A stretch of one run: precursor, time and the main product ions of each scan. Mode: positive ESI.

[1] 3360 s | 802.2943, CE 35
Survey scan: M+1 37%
259.2210 = 625
343.2082 = 372
472.1945 = 257
493.3738 = 659
511.4449 = 374
529.3643 = 214
552.3574 = 292
570.3591 = 673
580.3125 = 1731
581.4055 = 488
586.3171 = 302
598.3373 = 1733
637.3615 = 477
638.4708 = 470
655.3832 = 8623
656.4307 = 970
673.3509 = 5933
674.4011 = 583
709.3541 = 541
727.3343 = 1141
766.3839 = 1300
784.3402 = 10000
785.4369 = 1061

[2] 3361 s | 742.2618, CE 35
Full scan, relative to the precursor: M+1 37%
343.2402 = 3865
433.2727 = 406
510.2322 = 597
595.3101 = 6152
613.2664 = 10000
649.4172 = 215
667.3671 = 1508
706.4632 = 307
724.3841 = 3938

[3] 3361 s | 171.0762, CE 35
71.8941 = 356
89.0865 = 2671
108.9875 = 424
110.9841 = 239
112.9308 = 336
124.9920 = 626
126.0055 = 3513
129.1453 = 773
130.0446 = 10000
135.1017 = 294
142.9429 = 1635
153.0246 = 3599
154.0357 = 696

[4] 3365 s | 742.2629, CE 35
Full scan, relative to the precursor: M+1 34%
343.2235 = 3303
432.7050 = 216
433.3580 = 779
510.2484 = 462
577.3419 = 491
594.4322 = 320
595.3245 = 7632
612.7507 = 899
613.4683 = 9424
649.3455 = 265
667.3453 = 2023
706.4827 = 726
724.3272 = 10000

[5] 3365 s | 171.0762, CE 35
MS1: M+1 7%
71.9694 = 466
89.0585 = 2644
109.0451 = 208
111.0323 = 315
112.9071 = 246
125.1128 = 955
126.0655 = 3362
127.1213 = 230
129.9606 = 10000
135.0406 = 439
143.0790 = 1357
153.1148 = 2617
154.0007 = 873

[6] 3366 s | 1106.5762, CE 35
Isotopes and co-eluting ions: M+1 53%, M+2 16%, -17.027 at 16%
337.9171 = 5718
359.0925 = 1359
522.4409 = 3965
530.4053 = 2756
545.3303 = 1127
555.8077 = 1277
588.6054 = 4111
688.5035 = 1648
696.6865 = 2344
710.4209 = 3101
804.5521 = 3320
829.3069 = 1023
866.1021 = 1110
882.5447 = 2529
912.0896 = 3142
913.4061 = 1656
926.7842 = 1936
986.5979 = 2920
991.8103 = 1070
993.1765 = 2566
997.6107 = 5342
1016.7385 = 749
1051.0874 = 4644
1075.7732 = 2462
1076.6735 = 976
1077.8928 = 3218
1088.4529 = 10000

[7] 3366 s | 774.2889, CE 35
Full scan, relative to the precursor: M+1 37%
310.2327 = 335
393.2897 = 285
447.2505 = 410
465.0865 = 477
484.4362 = 247
527.2861 = 286
577.3881 = 540
591.2896 = 299
595.4399 = 497
608.6130 = 250
609.3782 = 845
613.2620 = 301
627.3658 = 2391
645.2128 = 1973
681.4306 = 390
699.4462 = 913
706.3649 = 302
720.2697 = 883
724.3262 = 1422
738.3519 = 2605
742.3564 = 2037
755.8587 = 3044
756.4863 = 10000

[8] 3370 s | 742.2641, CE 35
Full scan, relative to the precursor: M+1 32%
310.2093 = 507
342.6878 = 234
343.3637 = 942
433.3806 = 869
492.2323 = 279
510.3025 = 283
559.2698 = 650
577.3111 = 1461
595.2913 = 5229
613.3721 = 5142
649.4172 = 351
667.3527 = 1340
706.3645 = 605
723.6901 = 1453
724.3814 = 10000

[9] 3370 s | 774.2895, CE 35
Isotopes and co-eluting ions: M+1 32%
310.0394 = 276
447.1906 = 622
465.2072 = 460
527.2999 = 366
552.2692 = 307
576.3755 = 213
577.3896 = 589
591.3066 = 316
595.3082 = 759
609.3259 = 1251
613.2568 = 604
627.2446 = 2820
644.3680 = 337
645.2717 = 1736
663.4988 = 389
681.2963 = 260
699.3411 = 1215
720.3529 = 961
724.3441 = 1294
738.2222 = 3184
741.5461 = 295
742.4258 = 2595
755.8649 = 2864
756.4797 = 10000

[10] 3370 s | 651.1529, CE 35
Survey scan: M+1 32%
271.1057 = 10000
403.1751 = 266
433.2502 = 653
475.1811 = 207
519.2103 = 5928
565.3491 = 523
632.2800 = 328
633.3431 = 305

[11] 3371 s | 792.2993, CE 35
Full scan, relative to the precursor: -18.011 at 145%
542.4853 = 398
586.2021 = 405
591.3093 = 397
609.3134 = 280
613.3340 = 291
627.4405 = 1486
645.3878 = 4351
655.9459 = 201
662.9791 = 393
663.6487 = 295
717.5689 = 278
724.4357 = 1046
738.3223 = 376
742.3450 = 3130
755.7404 = 408
756.4670 = 3232
760.2231 = 425
774.2767 = 10000

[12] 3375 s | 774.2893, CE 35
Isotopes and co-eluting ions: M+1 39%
310.1989 = 384
429.3488 = 274
447.2220 = 550
465.1396 = 577
527.3474 = 487
542.3478 = 201
577.4146 = 310
591.3370 = 880
595.2877 = 854
604.2689 = 251
609.4205 = 1659
613.2481 = 533
627.3997 = 1697
645.2610 = 1624
663.3885 = 222
681.3972 = 386
696.2223 = 200
699.4603 = 868
706.3635 = 333
720.3018 = 1646
724.3321 = 1687
738.2507 = 5781
742.3747 = 1934
755.6474 = 1520
756.3394 = 10000

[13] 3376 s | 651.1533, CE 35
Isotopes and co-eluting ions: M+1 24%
271.0833 = 10000
315.2193 = 223
403.2067 = 329
433.2344 = 497
475.1190 = 326
519.1452 = 5537
565.1508 = 403
632.3182 = 509
633.2576 = 271

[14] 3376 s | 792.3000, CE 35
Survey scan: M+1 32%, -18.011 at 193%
457.3563 = 269
527.3314 = 349
586.4401 = 668
609.3350 = 374
627.4111 = 980
644.8161 = 399
645.4593 = 2600
656.4401 = 259
662.5850 = 212
663.4080 = 331
717.4799 = 235
724.5484 = 970
738.3606 = 223
742.3943 = 2286
755.6504 = 446
756.4796 = 2432
760.4654 = 446
774.2343 = 10000

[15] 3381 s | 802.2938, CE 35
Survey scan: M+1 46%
274.1806 = 321
277.1992 = 470
343.3034 = 905
379.2050 = 252
472.3028 = 315
493.3466 = 951
508.3012 = 253
511.4244 = 693
552.2584 = 342
580.1976 = 880
636.7299 = 252
637.4161 = 1217
638.4666 = 816
655.3522 = 10000
672.5635 = 416
673.4429 = 2140
709.3359 = 338
727.3315 = 323
765.5616 = 215
766.4470 = 1698
783.5554 = 1137
784.5027 = 5444

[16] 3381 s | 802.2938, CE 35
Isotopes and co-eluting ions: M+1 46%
274.1150 = 417
277.2224 = 535
343.2359 = 1114
379.1359 = 343
472.3804 = 294
493.3274 = 826
508.3099 = 348
511.2481 = 797
552.3369 = 220
580.3033 = 890
581.3288 = 215
598.2399 = 264
637.3854 = 1606
638.4209 = 1387
639.4445 = 249
655.3533 = 10000
656.4300 = 2440
673.3001 = 2600
674.3562 = 457
709.3684 = 261
727.2869 = 520
766.3309 = 1709
767.4360 = 444
784.3243 = 6826
785.4108 = 1661

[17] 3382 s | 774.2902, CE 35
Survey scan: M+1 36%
310.1539 = 403
387.2803 = 238
447.1987 = 1079
448.4003 = 215
465.1686 = 826
466.1940 = 213
527.2756 = 647
542.3508 = 222
577.3162 = 266
591.2633 = 1022
592.2807 = 350
595.3213 = 747
596.4045 = 349
609.2991 = 1986
610.3683 = 853
613.1856 = 269
627.3235 = 2181
628.2449 = 892
645.3135 = 2061
646.2896 = 1137
663.4987 = 260
681.3777 = 367
696.2427 = 307
699.3376 = 1180
700.3967 = 665
706.4055 = 288
720.3203 = 1982
721.3891 = 1248
724.3007 = 1183
725.3174 = 728
738.2809 = 6367
739.3296 = 3203
742.3376 = 823
743.4100 = 444
756.3243 = 10000
757.3548 = 5532

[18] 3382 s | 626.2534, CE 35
181.0921 = 376
211.0212 = 292
235.0589 = 333
257.1540 = 324
274.0588 = 1375
275.2043 = 309
294.2455 = 594
300.3204 = 365
310.1319 = 266
316.3175 = 901
335.1526 = 285
386.3314 = 304
401.2938 = 898
404.2864 = 1061
419.3761 = 524
445.3340 = 423
461.2465 = 1265
462.2690 = 511
464.2666 = 305
472.8108 = 380
473.5361 = 406
478.6810 = 773
479.4233 = 2451
496.2824 = 241
497.2465 = 897
533.1912 = 1395
548.4813 = 827
551.3958 = 638
562.1006 = 450
564.4435 = 471
566.3444 = 421
580.3253 = 318
590.4915 = 775
608.2417 = 10000
609.3450 = 291
610.7642 = 255

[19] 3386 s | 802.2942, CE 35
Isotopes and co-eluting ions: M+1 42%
274.1527 = 403
277.2178 = 566
343.2078 = 1165
379.2450 = 337
472.3807 = 238
493.2349 = 876
508.3470 = 275
511.4540 = 912
552.4374 = 305
580.3732 = 653
636.7350 = 282
637.4539 = 1575
638.4764 = 1155
654.3244 = 637
655.3885 = 10000
672.6282 = 217
673.4139 = 1598
709.3300 = 205
727.2950 = 416
766.3520 = 1938
783.8203 = 1064
784.4324 = 5088

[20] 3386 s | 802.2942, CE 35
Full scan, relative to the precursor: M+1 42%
274.2234 = 438
277.1577 = 714
343.2094 = 1434
344.1881 = 259
379.3273 = 334
472.3397 = 506
493.2617 = 1055
494.2772 = 309
508.2679 = 293
511.2281 = 1001
512.4318 = 289
525.3214 = 274
552.4419 = 359
580.2365 = 761
581.3842 = 342
637.4421 = 1268
638.4128 = 1615
639.4185 = 454
655.3860 = 10000
656.4199 = 4097
673.3442 = 2258
674.3539 = 646
709.2936 = 310
727.2744 = 420
728.2487 = 243
766.3791 = 1799
767.4276 = 845
784.3785 = 6216
785.3564 = 2959

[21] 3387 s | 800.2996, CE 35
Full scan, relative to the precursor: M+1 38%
274.1857 = 252
275.2803 = 229
343.2014 = 1230
472.2831 = 237
491.3467 = 773
509.3000 = 724
578.2770 = 789
596.4748 = 237
635.4052 = 1632
636.3387 = 1004
653.3582 = 10000
670.4896 = 251
671.3669 = 2009
707.2966 = 213
724.3529 = 394
725.3957 = 501
764.4213 = 1674
781.7319 = 859
782.3812 = 5400

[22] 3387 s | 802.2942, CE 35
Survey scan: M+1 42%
274.1286 = 262
277.1358 = 406
278.2655 = 360
343.2380 = 925
344.2122 = 529
472.1602 = 204
473.3562 = 259
493.3317 = 374
494.3438 = 843
511.3593 = 354
512.3882 = 810
553.5333 = 229
580.3829 = 203
581.3596 = 712
637.3750 = 332
638.4686 = 1825
639.4396 = 1194
655.5015 = 2612
656.4297 = 10000
657.4086 = 901
673.4440 = 577
674.3651 = 2029
675.4113 = 232
710.5054 = 248
728.1926 = 576
767.4066 = 2205
768.3769 = 298
785.3478 = 8013
786.4614 = 1066

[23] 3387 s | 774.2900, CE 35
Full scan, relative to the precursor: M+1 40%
310.1362 = 469
415.2635 = 231
447.2491 = 648
448.3104 = 256
465.1569 = 753
484.2939 = 250
527.3267 = 676
577.3676 = 367
591.2551 = 940
592.4071 = 290
595.3729 = 614
604.2344 = 209
609.3143 = 2010
610.4050 = 786
627.2599 = 2009
628.3646 = 602
645.2918 = 2432
646.3803 = 860
663.3633 = 246
681.2630 = 438
688.2939 = 238
696.4584 = 240
699.3597 = 1105
700.4641 = 384
706.3409 = 298
720.3135 = 2151
721.4263 = 983
724.3240 = 1121
725.3245 = 428
738.3234 = 6069
739.3135 = 2659
742.3395 = 861
743.3652 = 217
756.2998 = 10000
757.3427 = 3835

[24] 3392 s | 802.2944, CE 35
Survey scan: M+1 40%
274.1561 = 243
277.2604 = 629
314.1847 = 222
343.1616 = 1112
379.1562 = 524
472.3093 = 387
493.2679 = 955
508.1961 = 306
511.4523 = 825
552.3615 = 237
580.3040 = 764
637.3901 = 1427
638.4764 = 1027
654.3217 = 502
655.4222 = 10000
673.2718 = 1617
709.3345 = 207
727.3221 = 361
766.3890 = 1698
783.5544 = 612
784.3763 = 5820

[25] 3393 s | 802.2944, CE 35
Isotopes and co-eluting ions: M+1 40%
274.1804 = 409
277.2106 = 498
343.2660 = 1137
379.2134 = 353
472.2637 = 404
493.2765 = 1035
508.2274 = 291
511.2808 = 1013
552.2184 = 225
580.2712 = 693
637.3708 = 1471
638.4140 = 1270
639.4973 = 218
655.4044 = 10000
656.4189 = 2100
673.3577 = 2174
674.3450 = 357
709.3765 = 255
727.2727 = 356
766.3823 = 1696
767.4685 = 426
784.3499 = 6240
785.4545 = 1439

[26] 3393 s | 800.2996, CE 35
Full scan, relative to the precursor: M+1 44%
274.1043 = 342
275.2346 = 321
277.1396 = 210
314.1387 = 219
343.1563 = 983
379.0931 = 217
472.3472 = 338
491.3941 = 910
509.3813 = 859
550.3083 = 268
578.1965 = 837
596.1375 = 247
635.2833 = 1377
636.4105 = 1045
652.1580 = 307
653.4669 = 10000
670.5235 = 211
671.4183 = 1958
707.4117 = 222
725.3854 = 448
764.4606 = 2162
781.8123 = 1638
782.4248 = 4858

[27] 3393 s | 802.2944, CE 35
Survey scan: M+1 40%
274.2164 = 268
277.2591 = 364
278.2161 = 325
343.2437 = 789
344.2025 = 538
379.2115 = 309
380.3098 = 217
473.3296 = 226
493.3305 = 358
494.2986 = 803
509.3978 = 249
511.3673 = 313
512.3512 = 779
553.4323 = 224
580.3372 = 244
581.3588 = 790
637.6541 = 498
638.4675 = 1454
639.3941 = 1096
655.6303 = 2834
656.4348 = 10000
657.4460 = 726
673.5453 = 621
674.3727 = 2012
728.3571 = 457
767.3757 = 2129
785.3902 = 8242
786.4335 = 815

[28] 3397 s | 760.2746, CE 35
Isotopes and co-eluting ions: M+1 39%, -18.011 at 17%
433.3395 = 222
510.3137 = 222
528.3513 = 398
567.4797 = 367
595.3355 = 1196
613.3364 = 7080
631.3405 = 1398
685.4578 = 417
724.3716 = 5596
742.2939 = 10000

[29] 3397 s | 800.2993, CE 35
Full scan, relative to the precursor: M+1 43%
274.1087 = 511
275.1917 = 200
277.2967 = 209
343.2412 = 917
379.1989 = 203
472.2685 = 368
491.3585 = 1245
506.1430 = 205
508.2803 = 228
509.2893 = 950
578.3300 = 944
596.2711 = 262
635.3010 = 1447
636.4705 = 834
653.3385 = 10000
671.2551 = 2367
707.3553 = 247
724.2097 = 391
725.3141 = 685
764.4065 = 1730
781.8000 = 1338
782.5129 = 4446

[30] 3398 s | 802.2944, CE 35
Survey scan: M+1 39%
274.1331 = 328
277.1758 = 411
278.2169 = 367
343.1871 = 880
344.2193 = 479
379.1573 = 253
380.2387 = 205
473.2819 = 287
493.3298 = 341
494.3174 = 755
508.4377 = 250
509.3963 = 247
511.2811 = 406
512.3223 = 631
553.3542 = 227
580.4514 = 262
581.3247 = 569
637.3717 = 301
638.4172 = 1768
639.4058 = 1271
655.5294 = 2412
656.4174 = 10000
657.4827 = 1041
673.5573 = 748
674.3577 = 2378
675.3234 = 244
710.4830 = 279
728.2800 = 599
767.4061 = 1951
768.3787 = 331
785.3746 = 7803
786.4142 = 1180

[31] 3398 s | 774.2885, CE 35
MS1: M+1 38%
271.1451 = 5752
272.1818 = 1085
310.2023 = 367
433.1689 = 2754
434.1841 = 549
447.1689 = 630
465.1964 = 757
567.1924 = 233
591.2538 = 1421
595.3048 = 630
609.3849 = 2113
611.3071 = 1107
612.2003 = 341
613.4683 = 395
627.3854 = 2610
638.4030 = 420
644.8435 = 796
645.4564 = 2202
663.4591 = 533
681.3167 = 348
688.4245 = 267
696.2167 = 440
699.3968 = 1400
706.4103 = 233
720.2198 = 3264
724.2603 = 1479
737.7905 = 1300
738.4301 = 6245
742.3853 = 3420
755.7764 = 2253
756.4371 = 10000

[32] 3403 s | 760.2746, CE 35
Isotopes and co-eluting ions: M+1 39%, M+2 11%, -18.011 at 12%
528.2692 = 327
567.4066 = 433
595.3498 = 1293
613.3057 = 7534
631.3116 = 1225
685.4357 = 497
724.3478 = 5938
742.2925 = 10000

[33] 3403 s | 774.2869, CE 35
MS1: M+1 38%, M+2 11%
271.0919 = 6948
272.1359 = 1035
310.2267 = 427
415.2458 = 254
433.1387 = 3926
434.2007 = 699
447.2939 = 399
465.2207 = 387
542.3241 = 243
573.2400 = 296
577.3351 = 413
591.4572 = 906
595.2651 = 1759
604.4127 = 243
609.3249 = 1236
611.2380 = 1208
612.4081 = 490
613.2983 = 1156
626.6329 = 620
627.2822 = 3667
638.2800 = 1437
644.5425 = 451
645.2856 = 2615
681.4211 = 406
688.3442 = 332
696.2104 = 309
699.3550 = 1387
706.2401 = 232
720.3159 = 2493
724.4018 = 2184
738.2821 = 6035
741.6617 = 337
742.4059 = 4460
755.5868 = 1257
756.3318 = 10000

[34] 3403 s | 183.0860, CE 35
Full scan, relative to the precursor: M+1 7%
68.9418 = 392
99.0047 = 263
111.0625 = 394
129.0342 = 1026
141.9214 = 305
147.0457 = 6523
164.9900 = 10000

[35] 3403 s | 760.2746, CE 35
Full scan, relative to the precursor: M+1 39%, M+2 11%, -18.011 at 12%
528.4181 = 326
567.4667 = 369
568.2885 = 235
595.3185 = 1302
596.3549 = 790
613.3347 = 9502
614.4536 = 4807
631.2953 = 2330
632.3812 = 1364
685.4374 = 619
686.4654 = 415
724.3940 = 6084
725.3876 = 3965
742.3626 = 10000
743.3777 = 6128

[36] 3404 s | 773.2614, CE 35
271.0751 = 10000
313.2188 = 235
323.2809 = 209
433.1801 = 5566
593.6005 = 333
607.3300 = 408
611.2454 = 2161
625.3613 = 864
626.4498 = 244
636.4782 = 508
643.2825 = 620
644.3818 = 527
697.1071 = 340
718.3732 = 213
722.2842 = 334
736.4080 = 882
737.3008 = 605
740.4690 = 685
741.4661 = 228
754.2875 = 1917
755.1904 = 1127

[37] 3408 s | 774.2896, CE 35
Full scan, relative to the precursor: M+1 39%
271.1948 = 4348
272.1250 = 466
274.1451 = 393
310.1310 = 322
415.1599 = 256
433.1127 = 2328
434.2112 = 419
447.3065 = 293
509.4622 = 226
542.3353 = 250
573.2849 = 341
577.3592 = 728
591.2828 = 760
595.2784 = 3042
608.7044 = 203
609.4680 = 1294
611.2873 = 655
612.2979 = 257
613.3997 = 1537
626.4028 = 532
627.4163 = 6826
637.8270 = 965
638.4481 = 2954
645.2373 = 3647
667.3550 = 266
681.3956 = 320
699.3790 = 2354
720.3000 = 1683
723.1832 = 218
724.3751 = 3821
737.6218 = 537
738.4277 = 3140
741.3081 = 240
742.3027 = 5142
755.8490 = 3127
756.4865 = 10000

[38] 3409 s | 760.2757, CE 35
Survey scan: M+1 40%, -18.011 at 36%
357.2642 = 208
510.2409 = 201
528.3605 = 409
567.3231 = 582
595.3746 = 1558
612.7821 = 2039
613.3981 = 6421
630.4329 = 284
631.3013 = 1266
685.4976 = 545
724.3826 = 5195
742.2688 = 10000

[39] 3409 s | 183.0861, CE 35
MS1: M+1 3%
68.9953 = 355
99.0215 = 281
110.9684 = 356
128.9992 = 1168
141.8674 = 338
146.9904 = 5986
164.9796 = 10000

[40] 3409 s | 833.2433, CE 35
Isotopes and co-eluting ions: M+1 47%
271.1850 = 6348
433.2417 = 1122
475.1689 = 270
519.2801 = 10000
585.3795 = 627
685.3775 = 294
703.4182 = 305
800.4161 = 1030
814.4811 = 365
815.3743 = 259

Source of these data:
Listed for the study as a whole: Petroselinum crispum, blank sample
MS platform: LTQ-FT (Thermo Fisher Scientific)
Run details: treatment: cultivation shelf grown, 34S labeled; cultivar: Paramount; organism: Petroselinum crispum
Data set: LC-MS analysis of parsley
